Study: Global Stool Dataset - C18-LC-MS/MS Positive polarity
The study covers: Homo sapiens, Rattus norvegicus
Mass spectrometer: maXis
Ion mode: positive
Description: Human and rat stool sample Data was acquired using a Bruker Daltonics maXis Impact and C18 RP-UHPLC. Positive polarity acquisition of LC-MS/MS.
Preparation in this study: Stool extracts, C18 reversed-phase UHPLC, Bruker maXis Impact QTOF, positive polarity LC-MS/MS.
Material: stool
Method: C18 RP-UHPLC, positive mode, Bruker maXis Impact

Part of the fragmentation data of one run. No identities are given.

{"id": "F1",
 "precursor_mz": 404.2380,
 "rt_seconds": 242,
 "masses": [402.2033, 215.1020, 207.1169, 193.1716, 189.0421, 180.1034, 155.0800, 153.0564, 147.1149, 146.0618, 144.0828, 136.0781, 120.0817, 110.0713],
 "heights": [474, 400, 452, 514, 438, 464, 412, 398, 438, 471, 379, 655, 999, 389]}

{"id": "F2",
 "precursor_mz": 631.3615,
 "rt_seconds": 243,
 "masses": [629.3002, 272.1856, 272.1311, 243.1327, 201.1255, 187.1077, 180.1047, 177.1126, 173.0794, 159.0912, 155.0733, 133.0878, 120.0828, 111.0453],
 "heights": [358, 353, 400, 410, 501, 626, 439, 923, 611, 567, 813, 999, 425, 405]}

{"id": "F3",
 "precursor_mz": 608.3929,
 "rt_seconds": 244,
 "masses": [608.3935, 606.2459, 592.3671, 591.3674, 259.0980, 249.1591, 221.1408, 180.1015, 177.1138, 175.0955, 134.0903, 133.0879, 120.0826, 117.0930],
 "heights": [160, 132, 199, 307, 170, 118, 249, 255, 931, 113, 212, 999, 120, 116]}

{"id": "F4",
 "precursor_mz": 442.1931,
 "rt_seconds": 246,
 "masses": [442.1931, 440.2225, 320.1525, 280.1600, 231.1104, 230.1614, 230.1318, 229.1572, 169.1374, 164.0444, 163.0408, 145.0305, 123.0462, 120.0834],
 "heights": [905, 145, 106, 230, 97, 98, 107, 419, 100, 113, 999, 94, 216, 102]}

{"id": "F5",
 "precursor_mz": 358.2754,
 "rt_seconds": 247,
 "masses": [257.1320, 253.1097, 245.1878, 227.1782, 211.1241, 200.1232, 199.1821, 180.1057, 150.0896, 136.0772, 132.1032, 126.0956, 120.0842, 103.0557],
 "heights": [153, 149, 442, 306, 163, 149, 999, 309, 148, 175, 322, 196, 288, 167]}

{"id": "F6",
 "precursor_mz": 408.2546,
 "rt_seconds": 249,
 "masses": [292.1176, 286.1160, 250.1683, 249.1612, 245.1871, 233.1684, 180.1028, 173.1337, 166.0866, 137.0816, 136.0773, 133.0662, 120.0825, 119.0509],
 "heights": [79, 83, 83, 202, 82, 140, 131, 64, 76, 185, 999, 86, 481, 62]}

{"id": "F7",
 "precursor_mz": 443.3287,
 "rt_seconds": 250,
 "masses": [441.2116, 231.1154, 229.1591, 227.1762, 217.1579, 213.1615, 203.1196, 199.1826, 187.1486, 185.1665, 180.1022, 163.0420, 129.1044, 116.0718],
 "heights": [606, 525, 586, 846, 512, 557, 743, 999, 653, 808, 525, 505, 539, 539]}

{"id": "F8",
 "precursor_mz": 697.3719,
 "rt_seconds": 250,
 "masses": [697.3724, 475.1528, 448.2579, 363.0997, 339.1743, 331.1760, 295.1351, 231.1042, 229.1572, 221.1326, 181.1096, 180.1050, 166.0854, 136.0777],
 "heights": [999, 9, 8, 10, 11, 9, 8, 8, 20, 10, 9, 14, 9, 10]}

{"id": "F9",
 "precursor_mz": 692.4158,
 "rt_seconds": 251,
 "masses": [675.3862, 373.1259, 287.1481, 261.1331, 203.0988, 199.0995, 178.1192, 177.1132, 173.0863, 169.0923, 155.0715, 133.0874, 131.0701, 99.0466],
 "heights": [682, 185, 201, 192, 199, 288, 206, 479, 309, 224, 384, 999, 330, 289]}

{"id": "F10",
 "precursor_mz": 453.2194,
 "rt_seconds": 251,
 "masses": [304.1677, 287.1430, 282.1300, 281.1301, 263.1215, 249.1039, 180.1025, 170.0572, 159.0930, 152.0717, 150.0565, 144.0827, 130.0674, 120.0817],
 "heights": [118, 242, 139, 347, 223, 129, 186, 104, 283, 175, 999, 107, 140, 121]}

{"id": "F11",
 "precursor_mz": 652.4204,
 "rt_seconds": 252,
 "masses": [652.4217, 635.3992, 307.1701, 215.1371, 183.0866, 182.0838, 180.1055, 177.1154, 175.0961, 164.0722, 136.0760, 133.0878, 131.0720, 120.0824],
 "heights": [125, 146, 138, 118, 184, 999, 127, 485, 125, 420, 122, 779, 150, 114]}

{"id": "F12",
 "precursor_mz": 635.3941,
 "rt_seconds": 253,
 "masses": [315.1379, 309.1845, 291.1714, 183.0885, 182.0845, 177.1140, 166.0866, 164.0742, 156.0769, 155.0739, 136.0795, 133.0874, 129.1052, 120.0806],
 "heights": [313, 999, 486, 331, 970, 398, 403, 687, 319, 488, 551, 923, 327, 300]}

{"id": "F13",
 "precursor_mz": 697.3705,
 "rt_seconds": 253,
 "masses": [697.3686, 449.1414, 355.1453, 354.1492, 347.1580, 259.1024, 215.1428, 213.1245, 196.1051, 183.0931, 182.0836, 180.1030, 164.0726, 159.0916],
 "heights": [999, 115, 133, 189, 157, 116, 119, 133, 129, 109, 304, 140, 189, 139]}

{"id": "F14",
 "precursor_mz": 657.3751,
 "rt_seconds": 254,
 "masses": [657.3752, 655.3488, 367.1452, 347.1582, 333.1409, 331.1647, 277.1096, 229.1533, 187.1117, 183.0847, 182.0840, 180.1021, 164.0721, 136.0757],
 "heights": [999, 137, 96, 168, 104, 99, 114, 93, 130, 97, 322, 84, 331, 179]}

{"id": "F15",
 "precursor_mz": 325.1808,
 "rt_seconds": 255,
 "masses": [182.0835, 165.0764, 164.0729, 137.0796, 136.0777, 126.0942, 122.1000, 122.0630, 120.0806],
 "heights": [168, 130, 999, 52, 632, 35, 22, 28, 26]}

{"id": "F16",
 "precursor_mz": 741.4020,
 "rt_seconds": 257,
 "masses": [741.4013, 397.1601, 348.1106, 250.1112, 246.1270, 235.1128, 230.1215, 197.1292, 180.1068, 169.1415, 167.0976, 166.0891, 155.0730, 136.0804],
 "heights": [999, 12, 7, 7, 9, 9, 9, 10, 11, 9, 8, 10, 13, 11]}

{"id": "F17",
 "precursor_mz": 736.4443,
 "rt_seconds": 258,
 "masses": [736.4478, 719.4148, 422.1357, 326.1791, 287.1501, 286.1387, 261.1307, 229.1470, 199.1021, 180.1053, 177.1146, 173.0801, 155.0723, 133.0879],
 "heights": [315, 352, 260, 264, 286, 249, 306, 318, 275, 308, 387, 246, 370, 999]}

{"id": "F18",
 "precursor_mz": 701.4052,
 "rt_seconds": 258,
 "masses": [701.4053, 699.3784, 698.3710, 398.2009, 338.1873, 316.1777, 250.1595, 229.1562, 229.1225, 227.1826, 182.0798, 180.1059, 168.1036, 120.0859],
 "heights": [999, 13, 17, 9, 11, 9, 26, 17, 8, 8, 9, 8, 8, 10]}

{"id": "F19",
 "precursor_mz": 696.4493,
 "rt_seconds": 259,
 "masses": [696.4407, 679.4174, 229.1610, 221.1432, 196.0976, 182.0867, 181.1068, 180.1056, 177.1133, 175.0985, 164.0744, 134.0922, 133.0880, 120.0818],
 "heights": [186, 364, 190, 205, 137, 144, 144, 162, 750, 150, 132, 184, 999, 145]}

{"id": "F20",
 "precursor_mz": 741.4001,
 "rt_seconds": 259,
 "masses": [741.3978, 398.1868, 397.1829, 378.2317, 351.1810, 239.1106, 227.1795, 226.0877, 196.0995, 180.1048, 139.0383, 136.0853, 130.0903, 120.0821],
 "heights": [999, 93, 129, 77, 77, 65, 68, 70, 70, 70, 124, 137, 98, 68]}

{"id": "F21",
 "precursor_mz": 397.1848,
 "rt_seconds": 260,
 "masses": [397.1837, 353.1830, 352.1805, 351.1789, 191.0931, 190.0905, 164.0738, 162.0943, 146.0990, 144.0833, 131.0753, 130.0674, 118.0682, 117.0723],
 "heights": [65, 31, 201, 999, 85, 825, 161, 31, 50, 60, 50, 40, 180, 49]}

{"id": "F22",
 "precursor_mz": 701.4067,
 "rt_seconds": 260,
 "masses": [701.4052, 699.3554, 422.1568, 398.1841, 397.1815, 352.1805, 351.1759, 298.1474, 242.1565, 182.0805, 180.1055, 155.0709, 136.0778, 132.0871],
 "heights": [999, 49, 51, 63, 240, 46, 208, 53, 47, 43, 44, 52, 47, 48]}

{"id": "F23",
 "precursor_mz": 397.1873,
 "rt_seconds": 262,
 "masses": [397.1835, 353.1819, 352.1804, 351.1794, 191.0927, 190.0909, 164.0738, 162.0941, 146.0989, 144.0834, 131.0750, 130.0676, 118.0682, 117.0723],
 "heights": [77, 34, 213, 999, 114, 935, 210, 46, 62, 101, 61, 53, 243, 74]}

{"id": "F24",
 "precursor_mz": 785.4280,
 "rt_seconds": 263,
 "masses": [785.4278, 718.2928, 397.1794, 315.1429, 286.1324, 262.1221, 219.1283, 180.1087, 168.1033, 156.0803, 137.0626, 130.0869, 120.0833, 110.0752],
 "heights": [999, 11, 13, 11, 11, 13, 11, 17, 13, 10, 11, 11, 15, 18]}

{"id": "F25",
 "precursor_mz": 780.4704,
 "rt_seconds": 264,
 "masses": [763.4570, 649.2466, 494.1884, 442.2401, 397.1803, 299.1738, 219.1151, 180.1040, 177.1160, 163.0433, 155.0723, 136.0775, 133.0891, 120.0804],
 "heights": [589, 381, 318, 315, 360, 333, 591, 684, 490, 450, 790, 346, 999, 500]}

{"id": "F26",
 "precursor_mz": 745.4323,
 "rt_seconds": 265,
 "masses": [745.4319, 743.4116, 743.3221, 742.3931, 742.3320, 741.4152, 419.1995, 416.1728, 397.1841, 302.1570, 243.1407, 231.1140, 180.1031, 130.0869],
 "heights": [999, 19, 11, 21, 13, 12, 10, 14, 15, 12, 10, 13, 22, 12]}

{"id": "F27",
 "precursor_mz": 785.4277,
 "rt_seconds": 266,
 "masses": [785.4221, 467.1415, 402.1601, 397.1795, 327.2086, 259.1028, 241.0703, 183.1534, 180.1014, 173.1286, 136.0768, 129.1064, 120.0875, 116.0707],
 "heights": [999, 103, 107, 109, 103, 114, 115, 161, 168, 124, 105, 152, 113, 114]}

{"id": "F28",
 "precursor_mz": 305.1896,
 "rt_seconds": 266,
 "masses": [262.1823, 245.1682, 242.1171, 228.1075, 202.0907, 181.1076, 180.1044, 166.0854, 162.0929, 138.0944, 124.0773, 122.0906, 121.0896, 120.0836],
 "heights": [65, 67, 68, 77, 64, 165, 999, 112, 88, 171, 132, 74, 107, 165]}

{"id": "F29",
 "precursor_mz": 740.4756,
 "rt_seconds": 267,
 "masses": [599.2720, 477.2114, 305.1123, 303.1748, 239.0869, 235.1080, 228.1064, 227.1798, 182.0814, 177.1150, 133.0896, 131.0854, 120.0811, 102.0558],
 "heights": [899, 787, 746, 752, 887, 934, 805, 952, 917, 846, 993, 764, 999, 770]}

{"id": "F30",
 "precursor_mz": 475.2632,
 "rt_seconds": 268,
 "masses": [475.2632, 415.2409, 350.1742, 290.1501, 229.1604, 215.1495, 201.1252, 183.0787, 180.1046, 173.0961, 171.0786, 126.0942, 125.0729, 120.0844],
 "heights": [999, 141, 270, 123, 147, 116, 211, 127, 875, 147, 221, 104, 208, 206]}

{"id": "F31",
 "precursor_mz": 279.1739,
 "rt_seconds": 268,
 "masses": [205.0471, 204.1116, 189.1041, 180.1055, 179.0871, 176.0728, 163.0515, 151.0448, 150.0594, 134.0992, 131.0893, 121.0834, 120.0823, 103.0556],
 "heights": [174, 110, 111, 115, 118, 125, 147, 145, 131, 178, 139, 150, 999, 223]}

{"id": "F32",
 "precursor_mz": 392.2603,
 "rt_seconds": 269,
 "masses": [279.1723, 272.1295, 255.1183, 233.1680, 227.1796, 199.1830, 195.0691, 180.1032, 166.0866, 159.0931, 137.0629, 130.0676, 121.0869, 120.0827],
 "heights": [229, 105, 112, 266, 116, 513, 95, 185, 276, 99, 95, 107, 95, 999]}

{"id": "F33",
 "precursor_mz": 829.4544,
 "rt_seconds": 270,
 "masses": [829.4554, 827.3667, 826.4927, 525.1900, 407.1154, 363.6732, 315.1336, 241.0982, 240.0900, 230.1189, 205.0575, 155.0728, 127.0452, 120.0843],
 "heights": [999, 22, 20, 18, 19, 19, 24, 21, 18, 22, 18, 27, 20, 21]}

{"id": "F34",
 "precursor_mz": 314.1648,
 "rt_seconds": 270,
 "masses": [296.1781, 295.0958, 267.1128, 253.0904, 250.1508, 236.1312, 224.1300, 212.1151, 208.1360, 196.1344, 194.1188, 182.1199, 126.0947, 123.0437],
 "heights": [175, 152, 169, 208, 293, 429, 159, 178, 285, 542, 152, 167, 999, 169]}

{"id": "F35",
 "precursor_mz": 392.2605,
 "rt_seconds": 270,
 "masses": [348.1803, 330.1060, 279.1776, 272.1294, 271.1249, 233.1663, 206.0832, 199.1821, 181.1076, 180.1023, 177.0608, 138.0941, 136.0783, 120.0820],
 "heights": [225, 223, 359, 409, 266, 312, 214, 476, 223, 999, 269, 220, 234, 786]}

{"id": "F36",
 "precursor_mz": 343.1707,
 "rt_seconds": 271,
 "masses": [184.0869, 182.0817, 181.1013, 180.1013, 166.0791, 165.0757, 164.0737, 152.0559, 146.0612, 138.0881, 137.0820, 136.0782, 120.0801, 105.0721],
 "heights": [265, 235, 272, 467, 645, 564, 999, 277, 487, 277, 335, 429, 297, 220]}

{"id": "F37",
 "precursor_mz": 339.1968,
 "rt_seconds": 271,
 "masses": [183.0874, 182.0834, 165.0757, 164.0730, 137.0810, 136.0783, 126.0929],
 "heights": [25, 140, 89, 999, 40, 429, 32]}

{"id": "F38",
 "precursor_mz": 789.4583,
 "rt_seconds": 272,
 "masses": [789.4579, 787.4170, 786.4260, 401.2097, 397.1826, 393.1776, 361.1767, 305.1855, 272.1294, 243.1384, 229.1584, 182.0830, 180.1033, 155.0721],
 "heights": [999, 61, 65, 41, 43, 50, 44, 79, 86, 47, 48, 69, 105, 73]}

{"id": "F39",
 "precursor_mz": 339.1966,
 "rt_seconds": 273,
 "masses": [183.0843, 182.0834, 165.0764, 164.0732, 137.0803, 136.0778, 126.0937, 122.0645],
 "heights": [31, 187, 115, 999, 44, 442, 31, 25]}

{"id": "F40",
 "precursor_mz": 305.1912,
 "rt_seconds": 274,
 "masses": [246.1737, 245.1682, 181.1070, 180.1046, 168.1036, 167.0961, 166.0888, 162.0937, 138.0927, 124.0773, 121.0896, 120.0828, 108.0831, 95.0878],
 "heights": [33, 171, 115, 999, 28, 43, 136, 94, 173, 155, 89, 100, 173, 54]}

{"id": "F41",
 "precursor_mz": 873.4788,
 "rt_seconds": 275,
 "masses": [873.4821, 544.2120, 482.2141, 306.1979, 305.1900, 303.1670, 288.1407, 241.1394, 215.1432, 201.1253, 181.0497, 173.0811, 159.0648, 155.0744],
 "heights": [999, 24, 24, 26, 34, 23, 30, 27, 39, 24, 34, 25, 26, 24]}

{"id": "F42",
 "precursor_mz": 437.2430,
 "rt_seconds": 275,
 "masses": [437.2465, 435.3020, 435.2554, 435.2200, 392.1773, 347.1640, 295.1470, 281.0786, 207.1144, 204.1021, 192.1030, 180.1054, 147.0436, 108.0808],
 "heights": [255, 273, 215, 380, 235, 248, 335, 184, 201, 214, 234, 999, 223, 198]}

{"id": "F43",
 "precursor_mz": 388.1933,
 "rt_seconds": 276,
 "masses": [388.1950, 370.1750, 233.0960, 205.0519, 192.0756, 191.0737, 181.1090, 180.1037, 179.0732, 137.0681, 133.0674, 120.0847, 107.0494, 105.0706],
 "heights": [765, 111, 115, 122, 129, 999, 108, 454, 125, 112, 495, 152, 122, 153]}

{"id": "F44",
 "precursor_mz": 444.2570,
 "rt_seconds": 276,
 "masses": [444.2568, 426.2434, 317.1546, 302.1613, 301.1599, 283.1483, 241.1373, 229.1371, 227.1204, 180.1032, 168.1038, 154.0872, 152.0726, 150.0572],
 "heights": [221, 77, 118, 187, 999, 113, 107, 140, 71, 60, 122, 115, 310, 110]}

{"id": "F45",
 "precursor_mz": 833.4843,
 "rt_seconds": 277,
 "masses": [833.4868, 831.4252, 831.3002, 830.4652, 830.3759, 829.4556, 445.2552, 444.2603, 345.1448, 305.1905, 180.1050, 173.0804, 168.1051, 133.0891],
 "heights": [999, 53, 60, 51, 67, 55, 88, 79, 51, 154, 112, 62, 57, 73]}

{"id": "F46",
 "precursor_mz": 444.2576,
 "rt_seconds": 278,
 "masses": [444.2567, 426.2469, 317.1552, 302.1626, 301.1599, 283.1490, 241.1381, 229.1372, 227.1218, 168.1048, 166.0895, 154.0889, 152.0730, 150.0567],
 "heights": [223, 97, 96, 209, 999, 137, 81, 180, 107, 112, 84, 104, 267, 77]}

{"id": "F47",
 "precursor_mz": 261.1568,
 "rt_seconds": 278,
 "masses": [215.1628, 215.1262, 213.0396, 168.0866, 160.1108, 159.0807, 157.0689, 148.0864, 147.0809, 137.0697, 133.0674, 120.0809, 119.0873, 105.0717],
 "heights": [160, 151, 146, 228, 148, 211, 150, 186, 215, 142, 999, 341, 197, 561]}

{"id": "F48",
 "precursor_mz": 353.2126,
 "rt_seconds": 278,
 "masses": [351.2368, 287.2046, 269.1956, 209.1263, 197.1019, 196.0987, 173.1287, 170.1226, 166.0909, 162.0896, 156.0834, 138.0975, 136.0794, 133.0620],
 "heights": [126, 124, 116, 101, 204, 999, 109, 171, 108, 121, 121, 128, 223, 104]}

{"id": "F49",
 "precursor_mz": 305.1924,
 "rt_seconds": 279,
 "masses": [246.1714, 245.1688, 181.1078, 180.1053, 168.1032, 167.0955, 166.0886, 162.0942, 138.0941, 124.0784, 121.0902, 120.0833, 108.0830, 95.0874],
 "heights": [32, 189, 130, 999, 33, 49, 157, 98, 223, 167, 100, 112, 174, 39]}

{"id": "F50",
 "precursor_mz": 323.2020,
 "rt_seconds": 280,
 "masses": [246.1705, 245.1689, 181.1083, 180.1052, 168.1047, 167.0953, 166.0888, 162.0938, 156.1052, 150.0931, 138.0932, 124.0783, 109.0863, 108.0832],
 "heights": [59, 177, 112, 999, 467, 55, 219, 60, 88, 124, 219, 112, 81, 782]}

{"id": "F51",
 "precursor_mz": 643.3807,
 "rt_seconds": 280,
 "masses": [306.1945, 305.1919, 287.1794, 246.1736, 245.1674, 182.0849, 181.1083, 180.1051, 168.1044, 167.0931, 166.0890, 164.0720, 138.0934, 124.0780],
 "heights": [230, 999, 31, 26, 187, 68, 98, 706, 87, 29, 282, 26, 73, 25]}

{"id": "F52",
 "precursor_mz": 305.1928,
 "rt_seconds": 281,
 "masses": [246.1711, 245.1691, 217.1725, 181.1084, 180.1055, 167.0960, 166.0890, 162.0941, 138.0941, 124.0780, 121.0905, 120.0831, 108.0835, 95.0877],
 "heights": [32, 172, 31, 106, 999, 43, 142, 93, 198, 170, 77, 120, 150, 36]}

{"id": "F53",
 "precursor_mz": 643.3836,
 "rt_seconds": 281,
 "masses": [306.1949, 305.1923, 246.1728, 245.1685, 229.1278, 185.1328, 181.1083, 180.1055, 168.1041, 167.0930, 166.0889, 157.1344, 138.0944, 108.0839],
 "heights": [206, 999, 31, 135, 30, 43, 68, 664, 73, 70, 232, 28, 60, 40]}

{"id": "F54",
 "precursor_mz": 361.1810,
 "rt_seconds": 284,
 "masses": [361.1800, 341.1649, 206.0427, 205.0648, 204.0671, 195.0750, 180.1084, 175.0905, 174.0931, 164.0717, 160.0802, 136.0790, 123.0444, 120.0821],
 "heights": [665, 168, 182, 177, 999, 183, 169, 218, 180, 187, 238, 207, 340, 449]}

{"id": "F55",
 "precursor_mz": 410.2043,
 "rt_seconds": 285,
 "masses": [410.2043, 310.1488, 290.1468, 286.1462, 272.1318, 264.1631, 187.0787, 180.1053, 166.0874, 158.1203, 148.0491, 147.0466, 119.0501, 107.0507],
 "heights": [749, 50, 143, 48, 57, 126, 67, 60, 69, 80, 82, 999, 74, 265]}

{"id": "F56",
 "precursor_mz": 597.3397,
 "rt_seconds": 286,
 "masses": [597.3417, 473.2588, 472.2538, 471.2770, 470.2747, 346.1909, 345.1876, 294.0980, 293.1042, 292.1014, 274.0893, 214.0705, 180.1039, 166.0891],
 "heights": [337, 91, 287, 50, 148, 64, 196, 92, 137, 999, 72, 36, 170, 45]}

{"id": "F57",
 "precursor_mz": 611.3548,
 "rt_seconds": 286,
 "masses": [611.3568, 609.3406, 487.2733, 486.2683, 471.2772, 470.2736, 469.2666, 466.2442, 346.1910, 345.1870, 344.1783, 343.1717, 180.1034, 166.0892],
 "heights": [999, 209, 227, 615, 238, 692, 81, 76, 166, 836, 441, 389, 107, 84]}

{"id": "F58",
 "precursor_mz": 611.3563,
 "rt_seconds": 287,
 "masses": [611.3550, 609.3398, 487.2734, 486.2669, 471.2757, 470.2744, 469.2607, 466.2429, 346.1913, 345.1869, 344.1787, 343.1713, 180.1047, 166.0893],
 "heights": [881, 257, 181, 545, 163, 735, 135, 165, 206, 999, 599, 645, 175, 125]}

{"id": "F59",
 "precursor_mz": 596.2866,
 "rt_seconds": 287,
 "masses": [473.2600, 472.2511, 470.2721, 470.1900, 346.1922, 345.1880, 294.0997, 293.1045, 292.1010, 274.0928, 214.0680, 200.0551, 181.1075, 180.1054],
 "heights": [41, 149, 78, 68, 38, 93, 50, 142, 999, 82, 36, 37, 31, 168]}

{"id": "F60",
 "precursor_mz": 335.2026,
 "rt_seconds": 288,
 "masses": [335.2041, 255.1184, 211.1207, 210.1155, 193.1088, 192.1047, 180.1042, 166.0892, 164.1091, 163.0995, 150.0933, 136.0778, 122.0980, 120.0860],
 "heights": [81, 144, 203, 849, 111, 999, 171, 111, 121, 83, 462, 97, 243, 82]}

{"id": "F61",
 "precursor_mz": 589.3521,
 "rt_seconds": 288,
 "masses": [587.2816, 388.1208, 342.2450, 305.1838, 243.1354, 231.1197, 194.1187, 183.1540, 180.1058, 168.1053, 164.0723, 155.0735, 133.0894, 133.0696],
 "heights": [387, 359, 572, 369, 438, 379, 390, 390, 999, 754, 427, 693, 579, 453]}

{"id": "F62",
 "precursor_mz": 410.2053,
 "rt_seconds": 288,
 "masses": [410.2029, 318.1148, 288.1294, 284.1158, 272.1314, 225.1073, 224.1197, 180.1042, 166.0929, 147.0466, 133.0715, 132.0817, 120.0825, 107.0527],
 "heights": [921, 215, 220, 232, 316, 250, 206, 999, 211, 635, 229, 211, 250, 355]}

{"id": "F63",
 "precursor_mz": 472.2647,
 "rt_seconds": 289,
 "masses": [472.2632, 454.2547, 349.1855, 348.1813, 347.1781, 346.1701, 345.1872, 329.1648, 302.1759, 301.1698, 288.1630, 182.0961, 180.1064, 168.0794],
 "heights": [164, 34, 28, 198, 999, 39, 46, 40, 29, 92, 30, 50, 42, 50]}

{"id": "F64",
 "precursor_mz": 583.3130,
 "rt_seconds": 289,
 "masses": [583.3166, 538.3112, 537.3095, 521.2828, 520.2800, 341.1522, 223.1471, 182.0848, 180.1052, 168.1040, 164.0726, 136.0817, 134.1031, 120.0829],
 "heights": [999, 421, 521, 360, 808, 382, 604, 636, 673, 300, 329, 353, 299, 345]}

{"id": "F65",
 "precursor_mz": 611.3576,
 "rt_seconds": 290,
 "masses": [611.3569, 487.2724, 486.2704, 484.2540, 472.2817, 471.2784, 470.2749, 346.1920, 345.1884, 344.1802, 180.1055, 166.0895, 142.0889, 124.0770],
 "heights": [743, 235, 659, 61, 62, 293, 997, 255, 999, 53, 80, 101, 60, 51]}

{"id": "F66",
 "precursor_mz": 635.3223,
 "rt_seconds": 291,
 "masses": [635.3235, 633.3512, 511.2335, 344.1764, 343.1725, 342.1532, 305.1909, 217.1406, 199.1025, 180.1066, 179.1171, 168.1055, 166.0878, 136.0812],
 "heights": [188, 576, 125, 548, 999, 121, 118, 124, 115, 256, 136, 146, 187, 207]}

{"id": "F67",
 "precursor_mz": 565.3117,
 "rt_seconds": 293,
 "masses": [565.3134, 441.2277, 440.2258, 397.2423, 305.1999, 273.1626, 272.1570, 271.1483, 263.0900, 262.0904, 244.0816, 180.1051, 126.0957, 120.0827],
 "heights": [448, 86, 309, 158, 62, 202, 999, 886, 115, 750, 85, 400, 81, 78]}

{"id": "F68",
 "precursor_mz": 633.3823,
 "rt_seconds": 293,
 "masses": [630.3482, 512.2532, 511.2473, 510.2326, 467.2477, 466.2501, 345.1779, 344.1787, 343.1717, 305.1921, 200.1427, 180.1052, 133.0907, 123.0455],
 "heights": [65, 65, 57, 53, 57, 42, 51, 402, 999, 43, 56, 92, 103, 58]}

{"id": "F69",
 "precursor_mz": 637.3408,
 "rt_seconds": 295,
 "masses": [637.3401, 513.2536, 512.2511, 470.2717, 469.2674, 468.2599, 346.1868, 345.1845, 344.1830, 343.1740, 271.1501],
 "heights": [430, 61, 164, 81, 211, 27, 43, 301, 999, 549, 30]}

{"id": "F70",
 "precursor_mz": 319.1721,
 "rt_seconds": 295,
 "masses": [299.1801, 286.1678, 285.1641, 284.1590, 283.1495, 271.1494, 270.1406, 269.1321, 212.1323, 211.1264, 198.1178, 180.1050, 164.0729, 124.0776],
 "heights": [501, 362, 999, 465, 350, 948, 668, 350, 335, 955, 398, 398, 656, 406]}

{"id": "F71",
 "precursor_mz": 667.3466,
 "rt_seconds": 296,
 "masses": [665.2745, 637.3256, 635.3224, 468.2472, 467.2514, 466.2376, 450.2057, 438.2207, 411.1616, 249.1287, 201.1270, 195.1291, 180.1048, 114.1056],
 "heights": [292, 322, 506, 534, 999, 593, 317, 404, 290, 290, 313, 280, 515, 276]}

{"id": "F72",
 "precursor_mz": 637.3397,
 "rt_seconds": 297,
 "masses": [637.3376, 513.2532, 512.2502, 470.2713, 469.2677, 346.1856, 345.1839, 344.1816, 343.1735, 271.1492],
 "heights": [267, 34, 100, 46, 124, 26, 207, 999, 328, 24]}

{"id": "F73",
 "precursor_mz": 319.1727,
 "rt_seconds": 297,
 "masses": [285.1654, 284.1575, 271.1487, 270.1385, 222.1361, 212.1354, 211.1265, 194.1210, 176.1089, 164.0687, 136.0762, 134.0980, 126.0946, 124.0783],
 "heights": [367, 416, 282, 200, 218, 236, 310, 999, 199, 244, 283, 265, 427, 202]}

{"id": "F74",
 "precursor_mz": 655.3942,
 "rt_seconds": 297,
 "masses": [652.3727, 344.1762, 303.1717, 296.1420, 208.0964, 199.0997, 180.1045, 177.1154, 175.1023, 168.1063, 166.0862, 165.0584, 155.0731, 133.0874],
 "heights": [358, 413, 280, 294, 342, 316, 961, 689, 320, 427, 310, 353, 296, 999]}

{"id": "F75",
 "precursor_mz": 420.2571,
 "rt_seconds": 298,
 "masses": [420.2606, 359.2412, 295.1707, 293.1895, 251.1818, 235.1562, 234.1535, 216.1431, 180.1064, 175.1338, 174.1309, 168.1051, 128.0732, 126.0940],
 "heights": [49, 60, 145, 51, 55, 139, 999, 103, 54, 45, 382, 152, 76, 79]}

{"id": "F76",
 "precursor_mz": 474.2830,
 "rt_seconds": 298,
 "masses": [474.2823, 183.0993, 182.0967, 180.1066, 170.0962, 168.1064, 136.0898],
 "heights": [127, 109, 999, 57, 67, 46, 195]}

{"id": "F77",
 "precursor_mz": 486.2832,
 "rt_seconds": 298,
 "masses": [486.2829, 363.1986, 362.1977, 361.1953, 345.1526, 344.1869, 343.1839, 196.1130, 182.0962, 180.1059, 178.1024],
 "heights": [280, 35, 201, 999, 21, 25, 94, 72, 48, 21, 25]}

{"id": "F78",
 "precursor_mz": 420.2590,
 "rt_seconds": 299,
 "masses": [359.2342, 295.1711, 294.1899, 258.1215, 250.1492, 235.1589, 234.1544, 216.1433, 180.1058, 174.1299, 168.1059, 162.1330, 126.0938, 107.0504],
 "heights": [146, 149, 83, 71, 65, 174, 999, 132, 236, 317, 240, 62, 97, 79]}

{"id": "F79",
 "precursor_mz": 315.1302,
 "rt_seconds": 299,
 "masses": [279.1084, 233.0987, 225.1011, 165.0549, 161.0628, 149.0624, 145.0674, 137.0650, 134.0717, 133.0668, 131.0526, 123.0469, 107.0510, 105.0718],
 "heights": [171, 156, 106, 146, 123, 226, 567, 100, 124, 999, 114, 547, 193, 260]}

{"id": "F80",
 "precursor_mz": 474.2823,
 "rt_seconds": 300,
 "masses": [474.2805, 472.2769, 471.2807, 347.1876, 346.1912, 345.1859, 183.0980, 182.0962, 181.1098, 180.1060, 170.0956, 168.1054, 137.0922, 136.0901],
 "heights": [114, 21, 36, 26, 72, 34, 91, 999, 24, 90, 66, 49, 26, 210]}

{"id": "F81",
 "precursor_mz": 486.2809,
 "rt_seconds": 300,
 "masses": [486.2863, 484.2949, 362.1984, 361.1938, 360.2068, 359.2042, 358.1953, 343.1825, 196.1127, 180.1050, 178.0968, 166.0912, 156.0799, 126.0946],
 "heights": [267, 262, 243, 999, 206, 762, 68, 85, 150, 116, 62, 66, 59, 53]}

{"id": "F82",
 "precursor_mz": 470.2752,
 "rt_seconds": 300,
 "masses": [470.2761, 468.3167, 347.1924, 346.1905, 345.1887, 344.1796, 285.1653, 182.0948, 180.1048, 178.0882, 166.0899, 156.0797, 126.0946, 110.0740],
 "heights": [440, 44, 42, 248, 999, 59, 97, 85, 121, 46, 190, 92, 58, 111]}

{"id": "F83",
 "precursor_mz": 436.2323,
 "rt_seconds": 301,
 "masses": [436.2310, 434.2582, 313.1479, 312.1504, 311.1459, 310.1421, 293.1335, 251.1236, 204.0697, 180.1053, 150.0918, 147.0816, 126.0940, 120.0844],
 "heights": [100, 31, 52, 261, 999, 40, 38, 30, 50, 48, 41, 27, 48, 42]}

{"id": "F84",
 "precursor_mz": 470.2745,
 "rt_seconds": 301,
 "masses": [470.2757, 468.3173, 346.1903, 346.1353, 345.1879, 344.1805, 303.1779, 285.1648, 182.0952, 180.1048, 166.0890, 156.0796, 126.0937, 110.0740],
 "heights": [377, 51, 240, 129, 999, 326, 59, 72, 106, 111, 172, 168, 88, 136]}

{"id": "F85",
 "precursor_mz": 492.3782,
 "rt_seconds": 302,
 "masses": [476.3716, 475.3721, 474.3690, 347.1679, 299.2428, 198.1182, 197.1138, 196.1113, 180.1048, 178.0973, 168.1049, 166.0876, 128.0733, 120.0824],
 "heights": [49, 408, 999, 46, 40, 42, 115, 211, 131, 40, 81, 45, 213, 72]}

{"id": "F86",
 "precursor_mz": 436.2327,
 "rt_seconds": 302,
 "masses": [312.1489, 311.1460, 307.2059, 294.1402, 204.0690, 182.1194, 180.1031, 177.0906, 166.0908, 162.0973, 152.0805, 130.0642, 126.0950, 120.0844],
 "heights": [181, 999, 80, 73, 84, 133, 144, 73, 79, 81, 69, 94, 106, 123]}

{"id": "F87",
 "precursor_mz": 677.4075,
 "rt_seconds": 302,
 "masses": [675.3132, 555.3007, 431.2052, 373.1451, 350.1436, 347.1238, 305.1922, 303.1782, 181.1101, 180.1057, 136.0798, 133.0878, 120.0801, 116.0713],
 "heights": [377, 366, 999, 337, 379, 305, 341, 354, 324, 679, 330, 534, 296, 486]}

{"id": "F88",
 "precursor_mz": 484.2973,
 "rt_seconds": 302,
 "masses": [439.3057, 362.1961, 361.1933, 359.2039, 345.1467, 196.1119, 184.1114, 180.1053, 178.1002, 168.1036, 160.0900, 156.0793, 110.0738],
 "heights": [21, 26, 94, 81, 28, 999, 71, 97, 290, 36, 26, 46, 94]}

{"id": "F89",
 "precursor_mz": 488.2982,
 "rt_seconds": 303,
 "masses": [488.2986, 197.1147, 196.1126, 184.1118, 180.1059, 179.1037, 178.1012, 168.1049, 110.0738],
 "heights": [158, 103, 999, 76, 41, 33, 250, 27, 64]}

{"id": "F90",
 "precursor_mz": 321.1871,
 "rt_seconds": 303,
 "masses": [275.1828, 261.1660, 233.1690, 196.0991, 178.0898, 168.1051, 151.0976, 150.0942, 137.0825, 136.0786, 134.0971, 126.0942, 122.1001, 108.0833],
 "heights": [86, 78, 115, 226, 378, 691, 125, 999, 80, 632, 130, 192, 78, 581]}

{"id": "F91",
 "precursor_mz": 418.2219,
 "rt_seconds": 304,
 "masses": [416.2615, 296.1524, 295.1453, 294.1422, 293.1323, 272.1370, 249.1441, 235.1253, 234.1526, 185.1315, 180.1047, 168.1045, 120.0812, 107.0528],
 "heights": [63, 89, 229, 999, 64, 115, 118, 94, 99, 64, 91, 137, 85, 64]}
